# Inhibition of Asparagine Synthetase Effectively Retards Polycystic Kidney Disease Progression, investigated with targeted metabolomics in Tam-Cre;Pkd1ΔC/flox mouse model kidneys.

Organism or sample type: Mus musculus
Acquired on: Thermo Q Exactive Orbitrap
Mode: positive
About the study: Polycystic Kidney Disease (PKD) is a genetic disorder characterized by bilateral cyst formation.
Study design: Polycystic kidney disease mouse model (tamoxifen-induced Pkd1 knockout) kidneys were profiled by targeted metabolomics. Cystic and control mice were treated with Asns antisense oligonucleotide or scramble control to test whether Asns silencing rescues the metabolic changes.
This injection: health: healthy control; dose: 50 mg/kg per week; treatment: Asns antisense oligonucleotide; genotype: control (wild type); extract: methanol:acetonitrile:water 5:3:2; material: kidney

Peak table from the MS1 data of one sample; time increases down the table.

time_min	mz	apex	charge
3.79	143.981	1.3e6	-
3.79	73.532	1.1e6	-
3.79	181.014	1.1e6	-
3.79	117.960	1.0e6	-
3.79	149.988	9.2e5	-
3.79	184.485	9.1e5	-
3.79	120.526	7.4e5	-
3.79	332.911	7.3e5	-
3.79	163.965	6.5e5	-
3.79	286.892	6.2e5	-
3.79	69.994	6.1e5	-
3.79	307.900	5.7e5	-
3.79	154.979	5.1e5	-
3.79	288.892	4.7e5	-
3.79	406.250	4.6e5	-
3.79	313.929	4.2e5	-
3.79	106.520	3.8e5	-
3.79	130.035	3.8e5	-
3.79	158.972	3.6e5	-
3.79	410.226	3.6e5	2
3.79	176.492	3.6e5	-
3.79	402.735	3.5e5	-
3.79	327.919	3.4e5	-
3.79	271.894	3.3e5	-
3.79	145.981	3.2e5	-
3.79	820.620	3.0e5	-
3.79	125.972	2.8e5	-
3.79	326.937	2.6e5	-
3.79	160.984	2.5e5	-
3.79	144.957	2.3e5	-
3.79	169.984	1.9e5	-
3.79	745.594	1.9e5	-
3.80	99.012	1.4e6	-
3.80	140.962	1.3e6	-
3.80	175.492	1.2e6	-
3.80	153.993	1.1e6	-
3.80	101.012	8.3e5	-
3.80	112.967	7.3e5	-
3.80	163.984	6.6e5	-
3.80	196.994	6.5e5	-
3.80	442.748	6.4e5	2
3.80	423.260	4.7e5	-
3.80	123.040	4.2e5	-
3.80	142.984	4.0e5	-
3.80	203.022	4.0e5	-
3.80	157.989	3.5e5	-
3.80	489.228	3.5e5	-
3.80	329.919	3.0e5	-
3.80	267.126	2.6e5	-
3.80	202.996	2.4e5	-
3.80	138.980	2.2e5	-
3.80	138.995	1.4e6	-
3.80	125.986	1.4e6	-
3.80	108.023	1.3e6	-
3.80	436.766	8.8e5	2
3.80	172.977	8.2e5	-
3.80	389.727	7.4e5	2
3.80	444.763	7.1e5	2
3.80	102.536	6.4e5	-
3.80	131.035	6.3e5	-
3.80	478.329	6.1e5	-
3.80	411.758	5.4e5	2
3.80	129.536	5.1e5	-
3.80	496.724	4.7e5	2
3.80	121.023	4.4e5	-
3.80	425.756	4.3e5	2
3.80	169.977	4.0e5	-
3.80	398.762	4.0e5	-
3.80	118.017	3.9e5	-
3.80	393.740	3.8e5	-
3.80	133.032	3.7e5	-
3.80	237.020	3.7e5	-
3.80	133.975	3.5e5	-
3.80	182.980	3.4e5	-
3.80	152.047	3.3e5	-
3.80	83.038	2.9e5	-
3.80	498.225	2.5e5	-
3.80	118.029	2.1e5	-
3.80	160.973	2.0e5	-
3.80	104.030	1.8e5	-
3.80	774.543	1.6e5	-
3.80	481.721	1.6e5	-
3.81	167.013	1.4e6	-
3.81	419.756	1.4e6	2
3.81	168.999	1.2e6	-
3.81	117.024	9.8e5	-
3.81	131.022	9.1e5	-
3.81	127.972	8.5e5	-
3.81	96.011	7.1e5	-
3.81	137.988	6.8e5	-
3.81	117.028	6.8e5	-
3.81	438.298	6.3e5	-
3.81	119.514	6.0e5	-
3.81	131.023	5.9e5	-
3.81	161.494	5.7e5	2
3.81	732.554	5.3e5	-
3.81	422.761	4.8e5	-
3.81	496.340	4.5e5	-
3.81	150.988	4.1e5	-
3.81	445.771	3.7e5	-
3.81	429.740	3.4e5	-
3.81	261.465	3.4e5	-
3.81	271.916	3.2e5	-
3.81	214.004	3.2e5	-
3.81	413.252	3.2e5	-
3.81	428.269	3.1e5	-
3.81	479.713	3.0e5	-
3.81	424.777	3.0e5	-
3.81	413.780	2.9e5	-
3.81	290.913	2.8e5	-
3.81	303.154	2.6e5	-
3.81	113.029	2.6e5	-
3.81	185.627	2.0e5	-
3.81	414.263	2.0e5	-
3.81	706.538	2.0e5	-
3.81	234.460	1.7e5	-
3.81	108.523	1.5e5	-
3.81	117.026	9.5e5	-
3.81	165.983	7.1e5	-
3.81	166.004	6.0e5	-
3.81	94.546	5.4e5	-
3.81	140.951	5.1e5	-
3.81	425.260	4.4e5	-
3.81	83.536	4.4e5	-
3.81	143.997	3.5e5	-
3.81	193.999	3.5e5	-
3.81	124.978	3.1e5	-
3.81	434.773	2.7e5	-
3.81	390.728	2.1e5	-
3.81	135.970	1.8e5	-
3.81	412.777	1.8e5	-
3.82	420.764	1.5e6	2
3.82	178.991	1.4e6	-
3.82	119.029	8.1e5	-
3.82	150.996	6.9e5	-
3.82	96.515	6.3e5	-
3.82	181.996	6.0e5	-
3.82	125.964	6.0e5	-
3.82	166.991	5.3e5	-
3.82	415.772	4.6e5	2
3.82	115.527	4.2e5	-
3.82	182.991	4.1e5	-
3.82	193.504	4.0e5	-
3.82	126.030	3.6e5	-
3.82	137.539	3.2e5	-
3.82	129.525	3.1e5	-
3.82	405.750	3.0e5	-
3.82	152.489	2.5e5	-
3.82	399.758	2.0e5	-
3.82	300.633	1.1e6	-
3.82	409.725	6.2e5	-
3.82	464.314	6.1e5	1
3.82	353.162	4.5e5	-
3.82	421.257	4.5e5	-
3.82	191.001	4.3e5	-
3.82	416.264	3.9e5	-
3.82	84.081	3.7e5	-
3.82	172.991	3.0e5	-
3.82	126.031	2.7e5	-
3.82	297.132	2.5e5	-
3.82	506.361	2.3e5	-
3.83	99.011	7.4e5	-
3.83	259.620	5.2e5	-
3.83	610.372	5.0e5	1
3.83	301.631	4.6e5	-
3.83	291.647	2.7e5	-
3.83	288.633	8.8e5	2
3.83	337.596	6.4e5	-
3.83	289.631	3.8e5	-
3.83	298.636	3.5e5	-
3.83	279.647	3.0e5	-
3.83	101.071	2.9e5	-
3.83	408.758	2.6e5	-
3.83	105.520	8.5e5	-
3.83	494.324	4.0e5	-
3.83	113.519	3.9e5	-
3.83	255.232	9.8e4	-
3.84	119.029	4.4e5	-
3.84	119.515	2.9e5	-
3.84	69.994	2.3e5	-
3.84	332.911	1.8e5	-
3.84	83.038	1.7e5	-
3.84	80.037	1.4e5	-
3.84	131.035	6.0e5	-
3.84	274.625	4.4e5	-
3.84	94.547	2.2e5	-
3.84	271.227	1.3e5	-
3.85	415.171	1.8e5	-
3.85	117.028	5.0e5	-
3.85	131.023	3.4e5	-
3.85	441.188	2.1e5	-
3.86	132.102	1.3e5	-
3.86	69.495	1.3e5	-
3.86	272.914	1.2e5	-
3.86	119.523	3.4e5	-
3.87	114.967	4.5e5	-
3.87	206.020	1.5e5	-
3.87	121.065	1.5e5	-
3.87	144.065	1.1e5	-
3.88	131.035	6.2e5	-
3.88	197.992	1.0e5	-
3.88	480.721	1.0e5	-
3.88	113.029	2.8e5	-
3.88	199.029	2.5e5	-
3.88	90.055	1.0e5	-
3.88	330.163	1.3e5	-
3.88	130.035	9.6e4	-
3.89	167.013	6.4e5	-
3.89	173.957	1.9e5	-
3.89	206.020	1.7e5	-
3.89	310.855	1.0e5	-
3.89	119.029	7.6e5	-
3.89	213.983	7.2e5	-
3.89	170.961	4.4e5	-
3.89	155.987	2.9e5	-
3.89	215.980	2.3e5	-
3.89	149.940	2.3e5	-
3.90	137.988	6.3e5	-
3.90	524.371	4.7e5	-
3.90	201.976	4.5e5	-
3.90	154.986	3.4e5	-
3.90	133.927	1.8e5	-
3.90	316.891	1.8e5	-
3.90	308.858	1.6e5	-
3.90	190.967	1.4e5	-
3.90	153.959	1.1e5	-
3.90	318.887	1.3e6	-
3.90	163.991	1.0e6	-
3.90	155.991	1.0e6	-
3.90	277.860	3.9e5	-
3.91	81.521	1.1e6	-
3.91	172.006	9.4e5	-
3.91	196.017	8.0e5	-
3.91	183.021	6.6e5	-
3.91	280.915	2.5e5	-
3.91	203.971	2.4e5	-
3.91	174.957	2.0e5	-
3.91	78.500	1.8e5	-
3.91	346.154	1.8e5	-
3.91	158.973	1.4e5	-
3.91	199.975	1.2e6	-
3.91	158.003	1.1e6	-
3.91	131.035	6.2e5	-
3.91	259.894	3.9e5	-
3.91	320.884	3.9e5	-
3.91	77.001	3.6e5	-
3.91	301.886	2.4e5	-
3.91	525.374	2.0e5	-
3.91	325.641	1.8e5	-
3.91	303.884	1.8e5	-
3.91	206.021	1.8e5	-
3.92	90.005	9.6e5	-
3.92	241.884	7.9e5	-
3.92	310.162	6.8e5	2
3.92	142.959	5.6e5	-
3.92	183.982	4.4e5	-
3.92	113.029	3.0e5	-
3.92	143.959	3.0e5	-
3.92	92.014	2.2e5	-
3.92	106.022	2.0e5	-
3.92	183.986	1.2e6	-
3.92	100.014	4.1e5	-
3.92	299.913	2.7e5	-
3.92	303.904	2.4e5	-
3.92	276.897	1.8e5	-
3.92	254.916	1.5e5	-
3.92	336.803	1.3e5	-
3.92	108.015	4.0e5	-
3.92	131.023	2.7e5	-
3.92	145.985	1.8e5	-
3.92	115.979	1.7e5	-
3.92	360.124	1.4e5	-
3.93	98.014	1.3e6	-
3.93	196.997	1.4e5	-
3.93	109.524	1.2e6	-
3.93	127.979	4.3e5	-
3.93	78.500	2.1e5	-
3.93	295.871	2.1e5	-
3.93	364.798	2.1e5	-
3.93	100.932	2.1e5	-
3.94	139.963	1.5e6	-
3.94	87.004	1.4e6	-
3.94	114.964	1.0e6	-
3.94	107.020	7.6e5	-
3.94	117.028	6.1e5	-
3.94	98.016	5.1e5	-
3.94	213.946	4.7e5	-
3.94	111.530	3.6e5	-
3.94	129.979	3.4e5	-
3.94	246.862	3.4e5	-
3.94	300.921	3.4e5	-
3.94	191.001	2.8e5	-
3.94	160.972	2.8e5	-
3.94	147.970	2.1e5	-
3.94	69.495	1.9e5	-
3.94	121.966	1.9e5	-
3.94	101.011	1.9e5	-
3.94	128.951	1.8e5	-
3.94	269.211	1.6e5	-
3.94	130.979	1.4e5	-
3.94	119.029	7.7e5	-
3.94	359.819	4.3e5	-
3.94	113.029	4.2e5	-
3.94	878.751	3.1e5	-
3.94	72.937	2.4e5	-
3.94	177.980	2.0e5	-
3.94	405.824	1.8e5	-
3.94	83.536	1.4e5	-
3.95	157.974	3.9e5	-
3.95	143.959	3.8e5	-
3.95	169.006	3.7e5	-
3.95	878.651	3.5e5	-
3.95	188.000	3.4e5	-
3.95	234.460	2.6e5	-
3.95	67.996	2.6e5	-
3.95	197.001	2.5e5	-
3.95	234.957	1.7e5	-
3.95	464.722	1.6e5	-
3.95	798.864	1.5e5	-
3.95	102.509	1.2e5	-
3.95	326.920	7.2e5	-
3.95	125.536	4.7e5	-
3.95	96.961	2.6e5	-
3.95	160.972	2.5e5	-
3.95	456.168	2.3e5	-
3.95	114.961	1.9e5	-
3.95	109.516	1.7e5	-
3.95	420.545	1.7e5	-
3.95	93.004	1.6e5	-
3.95	126.030	1.1e5	-
3.96	285.893	9.6e5	-
3.96	117.530	5.9e5	-
3.96	98.016	4.2e5	-
3.96	329.919	3.3e5	-
3.96	74.060	2.8e5	-
3.96	199.949	1.9e5	-
3.96	123.040	1.6e5	-
3.96	105.520	1.3e6	-
3.96	99.011	1.3e6	-
3.96	131.035	5.0e5	-
3.96	286.892	3.4e5	-
3.96	101.011	2.6e5	-
3.96	133.975	1.9e5	-
3.96	327.918	1.7e5	-
3.96	505.749	1.7e5	-
3.96	172.991	1.6e5	-
3.96	288.889	1.6e5	-
3.96	173.001	1.5e5	-
3.96	331.915	1.4e5	-
3.97	115.964	1.4e6	-
3.97	200.000	7.6e5	-
3.97	139.041	4.3e5	-
3.97	155.987	3.7e5	-
3.97	288.893	3.6e5	-
3.97	272.914	3.4e5	-
3.97	91.008	2.4e5	-
3.97	184.989	2.1e5	-
3.97	411.021	2.0e5	-
3.97	141.962	1.9e5	-
3.97	287.633	1.7e5	-
3.97	318.792	1.6e5	-
3.97	160.984	1.3e5	-
3.97	227.944	1.0e5	-
3.97	142.962	8.0e5	-
3.97	143.959	2.5e5	-
3.97	115.527	1.8e5	-
3.97	158.993	1.8e5	-
3.97	202.509	1.2e5	-
3.97	169.997	1.1e5	-
3.97	154.992	7.6e5	-
3.97	107.518	4.0e5	-
3.97	113.029	3.3e5	-
3.97	193.989	2.6e5	-
3.97	145.954	1.7e5	-
3.97	150.988	1.6e5	-
3.98	99.010	4.3e5	-
3.98	249.593	2.9e5	-
3.98	110.523	2.5e5	-
3.98	89.002	1.8e5	-
3.98	145.990	1.5e5	-
3.98	101.012	1.4e5	-
3.98	201.991	6.2e5	-
3.98	74.096	5.2e5	-
3.98	125.964	4.5e5	-
3.98	131.035	4.4e5	-
3.98	247.943	3.4e5	-
3.98	96.011	2.3e5	-
3.98	234.459	1.9e5	-
3.98	264.873	1.4e5	-
3.98	271.227	1.3e5	-
3.98	140.981	1.2e5	-
3.98	341.924	8.3e4	-
3.99	200.996	1.1e6	-
3.99	181.996	3.7e5	-
3.99	120.026	2.6e5	-
3.99	83.038	2.0e5	-
3.99	193.504	1.8e5	-
3.99	69.495	1.7e5	-
3.99	169.002	1.5e5	-
3.99	170.985	1.3e5	-
